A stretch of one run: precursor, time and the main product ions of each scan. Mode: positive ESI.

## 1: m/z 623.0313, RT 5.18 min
**Large, 10-100%** 623.0314 / 558.0143 / 541.0066 / 540.0034 / 477.9848 / 475.9879 / 455.9816 / 415.9661 / 413.9702 / 393.9616 / 331.9424
**Small, 0-10%** 559.0182 / 478.9850 / 457.9773 / 395.9588 / 391.9671 / 373.9557 / 353.9470 / 352.9346 / 351.9496 / 333.9382 / 329.9470 / 311.9361 / 291.9244 / 290.9144 / 289.9295 / 287.9330 / 274.9183 / 269.9215 / 245.9202 / 125.9616

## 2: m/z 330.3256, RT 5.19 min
**Large, 10-100%** 330.3253 / 312.3125 / 88.0396
**Small, 0-10%** 313.3192 / 286.2966 / 268.2850 / 129.0719 / 120.0514 / 110.0373 / 106.0528 / 86.0632 / 70.0262

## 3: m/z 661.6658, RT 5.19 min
**Large, 10-100%** 633.3210 / 623.8059 / 533.7684 / 485.2365 / 395.2192 / 342.1776 / 341.1692 / 269.0896 / 245.1110 / 245.0993 / 244.1119 / 120.0506
**Small, 0-10%** 649.3030 / 632.8112 / 631.2718 / 573.3139 / 534.2729 / 527.2697 / 526.2645 / 519.2591 / 397.1619 / 380.1586 / 377.2095 / 363.1765 / 343.1685 / 297.1540 / 296.1446 / 278.1343 / 246.1187 / 227.0888 / 217.1082 / 203.0772 / 195.0930 / 147.0486 / 110.0404 / 70.0272

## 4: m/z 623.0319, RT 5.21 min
**Large, 10-100%** 623.0312 / 558.0150 / 540.0035 / 477.9851 / 475.9888 / 455.9816 / 415.9659 / 413.9701 / 393.9635 / 351.9495 / 331.9425
**Small, 0-10%** 559.0163 / 541.0057 / 478.9814 / 457.9774 / 395.9591 / 391.9655 / 373.9553 / 353.9457 / 349.9539 / 333.9373 / 329.9451 / 311.9372 / 309.9383 / 291.9249 / 290.9154 / 289.9290 / 287.9336 / 274.9177 / 269.9212 / 247.9161 / 245.9210 / 125.9621

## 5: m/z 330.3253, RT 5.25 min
**Large, 10-100%** 330.3254 / 312.3140 / 70.0253
**Small, 0-10%** 312.1810 / 197.0780 / 167.1287 / 136.0475 / 106.0537 / 104.9598 / 83.0498

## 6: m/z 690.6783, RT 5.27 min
**Large, 10-100%** 687.4034 / 673.3455 / 485.2398 / 429.2116 / 428.2070 / 397.1594 / 380.1665 / 331.1493 / 323.1584 / 278.1378 / 269.0905 / 229.1330 / 226.1009 / 216.0766 / 212.1202 / 195.0914 / 120.0494
**Small, 0-10%** 682.8592 / 674.3356 / 673.8433 / 633.3099 / 526.2742 / 471.2392 / 411.1827 / 380.6556 / 377.2095 / 367.2249 / 363.1655 / 314.1239 / 313.1374 / 309.1353 / 296.1465 / 252.0638 / 251.1336 / 217.0608 / 70.0262

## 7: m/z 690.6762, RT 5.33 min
**Large, 10-100%** 687.4016 / 682.3514 / 673.3453 / 573.3069 / 485.7444 / 485.2343 / 429.2069 / 428.2078 / 411.1767 / 397.1537 / 395.2236 / 380.1563 / 377.2138 / 331.1513 / 323.1585 / 314.1224 / 278.1328 / 269.0911 / 229.1341 / 226.0982 / 216.0764 / 212.1192 / 195.0913 / 120.0485
**Small, 0-10%** 688.4023 / 674.3483 / 633.3205 / 624.3044 / 439.2841 / 430.2090 / 399.1678 / 332.1547 / 296.1490 / 245.1079 / 155.0681 / 70.0258

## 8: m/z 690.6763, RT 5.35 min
**Large, 10-100%** 687.3950 / 682.8470 / 673.3306 / 632.8132 / 624.3167 / 623.8057 / 485.2379 / 429.2090 / 428.2087 / 397.1566 / 395.2217 / 377.2156 / 367.2220 / 331.1530 / 323.1615 / 296.1478 / 269.0908 / 229.1344 / 226.0986 / 217.0631 / 216.0777 / 195.0929 / 120.0508
**Small, 0-10%** 683.3542 / 682.3653 / 573.3145 / 461.2888 / 413.2588 / 380.1618 / 341.1635 / 314.1207 / 251.1358 / 227.0885 / 147.0486 / 110.0384 / 70.0265

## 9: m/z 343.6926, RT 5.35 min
**Large, 10-100%** 341.2550 / 311.1709 / 251.1326 / 229.1380 / 214.1103 / 197.0826 / 183.1260 / 169.0855 / 127.0552 / 112.0548 / 110.0387 / 86.0602 / 70.0257
**Small, 0-10%** 341.1917 / 310.1833 / 298.2986 / 255.2138 / 244.1445 / 234.1097 / 223.1350 / 218.9077 / 217.1146 / 186.1131 / 178.1100 / 166.0570 / 166.0370 / 157.0828 / 155.0572 / 152.0508 / 140.0525 / 138.0396 / 129.0727 / 128.9241 / 120.0479 / 115.0577 / 104.9574

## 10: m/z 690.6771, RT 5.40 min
**Large, 10-100%** 687.3976 / 682.8561 / 682.3456 / 673.3487 / 624.3120 / 485.7425 / 485.2347 / 461.2834 / 429.2078 / 428.2046 / 397.1617 / 395.2219 / 380.1617 / 377.2081 / 363.1707 / 341.1709 / 331.1491 / 323.1578 / 295.1641 / 278.1355 / 269.0898 / 252.1182 / 251.1315 / 244.1124 / 230.1412 / 229.1355 / 226.1000 / 217.0634 / 216.0796 / 212.1226 / 211.1274 / 177.0901 / 120.0505 / 104.0196 / 86.0607 / 70.0265

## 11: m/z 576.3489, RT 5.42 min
**Large, 10-100%** 576.3492 / 461.2790 / 326.1945 / 252.1339 / 251.1340 / 229.1384 / 224.1388 / 223.1362 / 212.1281 / 211.1239 / 184.1292 / 183.1267 / 178.1102 / 116.0388 / 110.0392 / 70.0263
**Small, 0-10%** 462.2792 / 439.2851 / 327.1968 / 280.2919 / 250.0963 / 235.1040 / 234.1040 / 230.1359 / 206.1080 / 195.0681 / 179.1136 / 166.0342 / 138.0356 / 120.0526 / 111.0423 / 86.0564

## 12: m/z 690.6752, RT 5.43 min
**Large, 10-100%** 688.4208 / 687.4028 / 682.3513 / 674.3406 / 673.3511 / 623.8124 / 429.2095 / 428.2088 / 397.1551 / 395.2198 / 331.1509 / 323.1632 / 251.1314 / 234.0928 / 229.1355 / 226.0994 / 195.0916 / 183.1277 / 120.0499
**Small, 0-10%** 624.8105 / 624.3095 / 620.3300 / 526.2749 / 485.2390 / 380.1671 / 377.2051 / 314.1256 / 279.1419 / 269.0924 / 235.1041 / 227.1078 / 223.1358 / 217.0675 / 212.1202 / 199.0833 / 89.0230

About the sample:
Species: Paenibacillus
Acquired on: impact HD
Treatment: coffee extract
Medium: BHI
Time: 48 h
Material: bacterial culture extract
Data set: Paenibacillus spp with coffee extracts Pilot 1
